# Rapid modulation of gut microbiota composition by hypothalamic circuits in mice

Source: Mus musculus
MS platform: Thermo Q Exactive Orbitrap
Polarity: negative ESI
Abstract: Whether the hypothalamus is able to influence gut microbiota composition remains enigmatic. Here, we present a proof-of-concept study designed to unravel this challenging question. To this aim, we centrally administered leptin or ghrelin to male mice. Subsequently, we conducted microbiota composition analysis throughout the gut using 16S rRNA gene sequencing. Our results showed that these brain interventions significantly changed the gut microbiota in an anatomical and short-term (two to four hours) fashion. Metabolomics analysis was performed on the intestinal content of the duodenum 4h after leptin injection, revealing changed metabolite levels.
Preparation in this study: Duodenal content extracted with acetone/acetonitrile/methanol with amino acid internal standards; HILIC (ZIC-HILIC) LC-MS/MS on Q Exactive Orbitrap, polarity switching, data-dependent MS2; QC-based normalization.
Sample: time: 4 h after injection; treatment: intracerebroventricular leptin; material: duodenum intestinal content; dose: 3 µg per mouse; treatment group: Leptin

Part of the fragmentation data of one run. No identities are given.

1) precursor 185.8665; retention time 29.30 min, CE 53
61.988 100
135.879 13
139.874 75
157.886 31
174.863 13

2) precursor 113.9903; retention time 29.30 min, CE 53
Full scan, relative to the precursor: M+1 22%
54.740 33
68.996 80
69.999 100
90.730 32

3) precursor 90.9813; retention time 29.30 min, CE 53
58.014 92
85.011 100

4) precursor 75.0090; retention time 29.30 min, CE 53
51.487 12
61.992 13
69.989 13
70.304 14
75.009 100

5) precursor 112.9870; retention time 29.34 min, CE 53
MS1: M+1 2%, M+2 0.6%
68.996 100
112.987 4

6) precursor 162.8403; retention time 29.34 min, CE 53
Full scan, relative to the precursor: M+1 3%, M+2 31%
54.959 3
61.988 75
91.990 3
162.840 100

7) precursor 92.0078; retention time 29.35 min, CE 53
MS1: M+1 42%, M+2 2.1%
51.113 70
51.440 79
53.142 77
61.866 78
63.240 100
63.513 78
85.503 97

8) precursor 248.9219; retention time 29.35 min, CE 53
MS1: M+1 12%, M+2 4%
60.951 13
61.988 31
99.927 100
103.030 16

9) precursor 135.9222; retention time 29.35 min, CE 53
52.691 6
61.988 100
80.748 6
106.433 7
110.363 7

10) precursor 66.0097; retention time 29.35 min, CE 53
50.302 1
56.049 2
56.270 1
66.010 100

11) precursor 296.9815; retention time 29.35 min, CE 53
56.066 14
61.989 18
68.996 100
79.061 16
91.989 25
112.988 32
183.013 21
192.786 18
203.940 17
261.138 18

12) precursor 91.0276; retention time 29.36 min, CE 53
51.139 95
68.142 100
